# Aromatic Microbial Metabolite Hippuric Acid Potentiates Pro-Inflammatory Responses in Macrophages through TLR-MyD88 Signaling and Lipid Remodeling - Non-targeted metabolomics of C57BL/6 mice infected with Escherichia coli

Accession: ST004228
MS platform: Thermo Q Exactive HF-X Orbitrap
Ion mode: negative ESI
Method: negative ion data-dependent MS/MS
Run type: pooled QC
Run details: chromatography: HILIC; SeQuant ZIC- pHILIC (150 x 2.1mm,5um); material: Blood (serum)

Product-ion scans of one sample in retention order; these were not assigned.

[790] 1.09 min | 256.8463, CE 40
Top [50-100%]: [116.9285]
Low [0-5%]: [156.8946, 99.9254, 231.2400, 185.2392, 183.9162]

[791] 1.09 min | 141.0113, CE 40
Top [50-100%]: [141.0115]
High [20-50%]: [136.4472, 117.4759, 109.7234, 87.7630]

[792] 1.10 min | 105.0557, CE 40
Top [50-100%]: [59.8384, 63.8455]

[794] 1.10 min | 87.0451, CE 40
Top [50-100%]: [87.0452]
Mid [5-20%]: [78.9591]
Low [0-5%]: [59.8739, 51.6915, 59.1503]

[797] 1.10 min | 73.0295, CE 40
Top [50-100%]: [73.0295]
Low [0-5%]: [62.3331]

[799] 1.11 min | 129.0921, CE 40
Top [50-100%]: [129.0922]

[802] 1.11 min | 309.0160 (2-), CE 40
Top [50-100%]: [79.9574, 80.9169, 96.9605, 503.1037, 78.9191, 467.1298, 116.9283]
High [20-50%]: [68.8303, 348.2113, 239.8996, 584.5513, 55.8903, 131.5808, 65.1773]

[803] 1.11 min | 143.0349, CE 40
Top [50-100%]: [78.2065]

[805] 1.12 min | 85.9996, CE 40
Top [50-100%]: [85.9996]
Low [0-5%]: [63.6735, 50.0140]

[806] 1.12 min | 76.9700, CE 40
Top [50-100%]: [76.9701]
Low [0-5%]: [59.9673]

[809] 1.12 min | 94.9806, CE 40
Top [50-100%]: [77.9696]
Low [0-5%]: [77.7396]

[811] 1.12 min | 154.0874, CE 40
Top [50-100%]: [154.0872, 127.0262]
High [20-50%]: [85.0043]
Mid [5-20%]: [66.0098]

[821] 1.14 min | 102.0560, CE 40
Top [50-100%]: [73.0293, 102.0557]

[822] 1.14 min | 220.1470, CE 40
Top [50-100%]: [220.1477]
High [20-50%]: [205.1237]
Mid [5-20%]: [148.0529]
Low [0-5%]: [202.8520, 55.0443, 55.0469, 111.9313]

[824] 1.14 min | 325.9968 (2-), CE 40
Top [50-100%]: [79.9574, 228.2626]
High [20-50%]: [114.9344, 537.0742, 78.9190, 332.4616, 184.0159, 258.5343, 59.5486, 275.8532, 95.6845, 308.4835, 77.2939]

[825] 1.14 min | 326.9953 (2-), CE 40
Top [50-100%]: [79.9573]
High [20-50%]: [96.9605, 329.4882, 504.5427, 52.8025, 207.1939, 80.9166, 200.7632, 441.0305, 89.0913, 53.6026, 50.1976, 91.7489]

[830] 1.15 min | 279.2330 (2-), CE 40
Top [50-100%]: [279.2330]
Mid [5-20%]: [96.9600]
Low [0-5%]: [116.9282, 229.1270, 195.1386, 181.1227, 194.9064, 297.4446, 60.9200, 307.2664, 221.1531, 176.3871, 84.9897, 62.2866]

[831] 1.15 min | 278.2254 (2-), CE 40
Top [50-100%]: [278.2253]
Mid [5-20%]: [96.9601, 260.8184]
Low [0-5%]: [228.5080, 221.1541, 116.9282, 304.2733, 159.9950, 142.6859, 109.5325, 157.7294, 394.2157, 53.4486, 112.9855]

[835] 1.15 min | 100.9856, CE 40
Top [50-100%]: [56.9956, 70.1842]

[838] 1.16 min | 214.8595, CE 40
Top [50-100%]: [197.8566, 214.8595]
High [20-50%]: [114.9340, 116.9285]
Low [0-5%]: [97.9308, 119.0377, 197.1227]

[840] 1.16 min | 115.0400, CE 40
Top [50-100%]: [97.9313]
Low [0-5%]: [85.6508, 58.6839, 51.2341, 79.6658]

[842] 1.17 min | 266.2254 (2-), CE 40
Top [50-100%]: [266.2254]
Mid [5-20%]: [96.9602]
Low [0-5%]: [127.0763, 229.0832, 304.2462, 71.0138, 88.2411, 82.8296, 126.9950, 277.2164, 156.2551, 55.5302, 154.5972, 69.0420]

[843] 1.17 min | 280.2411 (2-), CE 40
Top [50-100%]: [280.2404]
Low [0-5%]: [96.9602, 169.1231, 229.1363, 127.0760, 195.1406, 71.0137, 304.2454, 229.1585, 173.4978, 59.9855, 127.3950, 64.5522, 183.1398]

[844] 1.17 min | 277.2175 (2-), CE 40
Top [50-100%]: [277.2164]
Mid [5-20%]: [258.9190, 228.9319, 96.9599, 259.8196, 176.8952, 275.2001]
Low [0-5%]: [304.2478, 79.9570, 362.9717, 121.0295, 153.1433, 221.1574, 170.1602]

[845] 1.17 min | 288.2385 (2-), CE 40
Top [50-100%]: [288.2384]
Low [0-5%]: [229.4245, 279.2347, 168.6738, 140.8196, 136.4181, 168.7275, 51.9917, 74.5217]

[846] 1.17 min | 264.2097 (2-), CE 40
Top [50-100%]: [264.2096]
High [20-50%]: [96.9600, 178.0513]
Mid [5-20%]: [228.6761, 304.2471, 373.7837]
Low [0-5%]: [214.0591, 192.0683, 239.4767, 91.7601, 121.8966, 111.0055, 88.2709]

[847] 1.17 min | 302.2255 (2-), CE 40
Top [50-100%]: [302.2236]
High [20-50%]: [78.9589]
Mid [5-20%]: [127.7964, 95.8856, 63.7601, 255.1481, 228.9124, 65.4439, 71.4203]

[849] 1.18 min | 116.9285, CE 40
Top [50-100%]: [100.9258]
Low [0-5%]: [71.8951, 86.1627, 64.6046, 85.1017]

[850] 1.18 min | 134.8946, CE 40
Top [50-100%]: [134.8947]
Low [0-5%]: [99.9259, 110.0967]

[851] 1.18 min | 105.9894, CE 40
Top [50-100%]: [59.9964, 78.9590]
Mid [5-20%]: [105.9897, 53.8932, 65.0828]

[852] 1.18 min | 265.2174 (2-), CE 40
Top [50-100%]: [96.9601, 265.2172]
Low [0-5%]: [71.0137, 228.9528, 195.1391, 66.2863, 304.2475, 181.1230, 79.9572, 109.0655, 66.2897, 505.6932, 157.4703]

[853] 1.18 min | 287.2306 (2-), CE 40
Top [50-100%]: [287.2308]
Low [0-5%]: [96.9599, 229.7323, 224.7297, 181.1226, 195.1396, 166.5139, 53.1672, 167.1083, 216.5654, 66.7084, 71.8069, 65.0418]

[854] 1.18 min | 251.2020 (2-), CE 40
Top [50-100%]: [251.2016]
Mid [5-20%]: [166.0542]
Low [0-5%]: [120.9600, 181.1238, 304.2602, 79.9573, 184.0246, 127.0765, 229.7786, 83.8651, 113.8964, 201.8488, 50.4310]

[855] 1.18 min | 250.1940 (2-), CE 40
Top [50-100%]: [250.1929, 96.9601]
Mid [5-20%]: [166.0551, 178.0512, 403.2916, 79.9575]
Low [0-5%]: [228.9018, 113.5396, 101.2962]

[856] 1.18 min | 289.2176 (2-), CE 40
Top [50-100%]: [289.2166]
High [20-50%]: [171.1022, 79.9575]
Mid [5-20%]: [279.2344, 70.0319, 207.5845, 133.8573, 136.2107, 297.9686, 317.7935, 359.9566, 63.4463, 144.4514, 60.0765]

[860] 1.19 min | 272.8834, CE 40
Top [50-100%]: [116.9285]
High [20-50%]: [272.8835]
Mid [5-20%]: [61.9882]
Low [0-5%]: [99.9255, 236.8633, 254.8731, 96.9604, 228.2516, 155.8895, 77.9288]

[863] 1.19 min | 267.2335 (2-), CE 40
Top [50-100%]: [267.2332]
Low [0-5%]: [279.2343, 253.2176, 96.9597, 71.0139, 228.1775, 281.2466, 304.2681, 59.0138, 391.3531, 98.9560, 315.2549, 304.2340, 53.2881]

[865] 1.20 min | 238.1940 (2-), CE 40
Top [50-100%]: [238.1941]
Mid [5-20%]: [194.9057, 96.9600, 116.9286]
Low [0-5%]: [194.1381, 194.1193, 223.0283, 220.8600, 364.3676, 192.2211, 79.9576, 145.0707, 56.2558, 137.4538]

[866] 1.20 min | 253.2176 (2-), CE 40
Top [50-100%]: [253.2176]
Low [0-5%]: [96.9603, 391.2516, 63.3072, 63.3040, 229.1870, 304.2509, 71.0137, 279.2342, 103.7008, 59.0134, 281.2497, 152.7318, 125.6579]

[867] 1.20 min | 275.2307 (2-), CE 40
Top [50-100%]: [275.2294]
Mid [5-20%]: [116.9280]
Low [0-5%]: [230.1129, 266.2245, 253.2164, 118.9253, 219.1672, 85.0289, 127.0745, 92.5299, 422.4666, 346.7836, 63.7742, 61.7559]

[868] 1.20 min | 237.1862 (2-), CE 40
Top [50-100%]: [237.1848]
High [20-50%]: [193.1348]
Mid [5-20%]: [150.1288, 79.9573, 59.2837, 59.2804]
Low [0-5%]: [96.9603, 361.3119, 228.7773, 80.9648, 59.0136, 218.8610, 61.0295, 322.4093]

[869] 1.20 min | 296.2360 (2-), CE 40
Top [50-100%]: [296.2357]
High [20-50%]: [277.8206]
Mid [5-20%]: [278.8193, 116.9283, 260.8183, 171.1031]
Low [0-5%]: [183.0123, 117.9288, 281.2489, 261.8167, 155.1078, 177.8960, 176.8950, 315.2576]

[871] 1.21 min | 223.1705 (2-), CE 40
Top [50-100%]: [223.1707]
Mid [5-20%]: [74.9910, 229.2134, 149.0095, 304.2422, 206.9973]
Low [0-5%]: [71.0139, 70.3281, 333.2817, 96.5137, 186.7912, 207.5630, 65.5321, 154.2410]

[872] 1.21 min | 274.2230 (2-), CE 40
Top [50-100%]: [274.2221]
Mid [5-20%]: [116.9286, 117.9287]
Low [0-5%]: [229.4549, 304.2563, 59.0135, 354.0770, 216.9319, 66.4326, 218.1586, 285.3087, 108.1990, 52.1959, 56.9659]

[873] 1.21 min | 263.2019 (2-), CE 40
Top [50-100%]: [263.2016]
Mid [5-20%]: [96.9598, 228.6544, 219.1383, 79.9571]
Low [0-5%]: [277.6137, 304.2447, 71.0140, 64.1563, 303.2345, 59.0137, 57.6909, 141.6730, 199.5007]

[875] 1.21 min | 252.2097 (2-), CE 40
Top [50-100%]: [252.2096]
Low [0-5%]: [71.0136, 96.9598, 181.1230, 141.0918, 195.1383, 391.2547, 58.9742, 216.2475, 125.5483, 127.0760, 79.1607, 109.9569, 75.0968]

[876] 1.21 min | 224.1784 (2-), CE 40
Top [50-100%]: [224.1785]
Mid [5-20%]: [96.9600, 79.9573, 95.9523]
Low [0-5%]: [351.3269, 304.2481, 71.0137, 230.1514, 114.4064, 56.0469, 164.9605, 181.1239, 122.2880, 89.2968]

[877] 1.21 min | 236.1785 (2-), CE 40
Top [50-100%]: [236.1783, 221.1503]
High [20-50%]: [96.9602]
Mid [5-20%]: [228.5477, 79.9573, 375.2596, 304.2689, 357.4415, 184.7486, 227.8009, 190.3351, 394.0474, 302.4074, 271.0523]

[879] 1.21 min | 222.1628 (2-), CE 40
Top [50-100%]: [222.1623]
High [20-50%]: [96.9600]
Mid [5-20%]: [226.4390, 226.4149, 304.2718, 304.2400, 57.6336, 76.4152, 71.1559, 63.2579, 95.7476, 64.6985, 61.8978]

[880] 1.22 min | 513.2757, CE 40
Top [50-100%]: [513.2747, 78.9590, 62.9640]
High [20-50%]: [80.9747, 419.2945]
Mid [5-20%]: [449.3019, 197.0217, 96.9600, 349.2524, 167.0108]
Low [0-5%]: [57.0334, 333.2580, 57.0307, 221.8843]

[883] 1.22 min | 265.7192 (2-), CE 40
Top [50-100%]: [96.9601, 265.7194]
Mid [5-20%]: [71.0137, 97.9594]
Low [0-5%]: [181.1234, 127.0767, 195.1381, 141.0920, 253.2186, 66.5592, 66.5558, 113.0604, 327.3828, 277.2160]

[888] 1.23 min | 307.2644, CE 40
Top [50-100%]: [307.2645]
Low [0-5%]: [206.0953, 96.9602, 191.0718, 199.1703, 263.1660, 237.1254, 87.0453, 79.9575]

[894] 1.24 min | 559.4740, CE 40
Top [50-100%]: [559.4739]
Mid [5-20%]: [541.4662, 497.4714]
Low [0-5%]: [228.0422, 304.2709, 195.1387, 228.0221, 515.4873, 238.1418, 84.0972]

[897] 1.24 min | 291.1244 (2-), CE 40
Top [50-100%]: [253.1351, 285.1248]
High [20-50%]: [241.1350, 291.1265]
Mid [5-20%]: [79.9573, 213.1035, 59.0136, 122.0611, 254.1388, 239.1185, 238.1112, 237.1039, 286.1295]
Low [0-5%]: [494.2683]

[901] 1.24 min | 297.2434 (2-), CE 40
Top [50-100%]: [297.2434]
High [20-50%]: [183.0123]
Mid [5-20%]: [59.0137, 251.2386, 184.0200]
Low [0-5%]: [253.2556, 279.2335, 278.8206, 62.9638, 197.0282, 79.9575, 74.3099, 74.2920, 74.3144]

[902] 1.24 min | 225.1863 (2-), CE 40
Top [50-100%]: [225.1864]
Low [0-5%]: [59.0137, 71.0138, 307.2648, 56.2989, 208.9774, 113.0607, 335.2948, 440.5081, 293.2504, 207.1754, 99.0451, 158.0713, 316.9497]

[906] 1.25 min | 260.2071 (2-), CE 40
Top [50-100%]: [260.2062]
Mid [5-20%]: [59.0135]
Low [0-5%]: [281.2480, 71.0137, 461.3990, 65.0547, 229.0936, 79.9568, 127.0764, 185.1180, 127.3012, 402.7220, 153.9205, 407.1998]

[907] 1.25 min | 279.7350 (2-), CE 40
Top [50-100%]: [69.8119, 69.8070, 279.7339]

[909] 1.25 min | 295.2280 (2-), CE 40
Top [50-100%]: [295.2276]
High [20-50%]: [276.8209]
Mid [5-20%]: [59.0137, 116.9285, 277.8204, 259.8175, 277.2188]
Low [0-5%]: [98.9561, 195.1390, 194.9055, 155.1076, 176.8954, 171.1024, 141.1281]

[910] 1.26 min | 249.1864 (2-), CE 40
Top [50-100%]: [249.1866]
Mid [5-20%]: [205.1601, 59.0137, 152.0478]
Low [0-5%]: [137.0250, 93.0347, 205.1964, 79.9575, 185.0011, 111.0455, 180.0435, 125.0606, 221.0837, 304.2569]
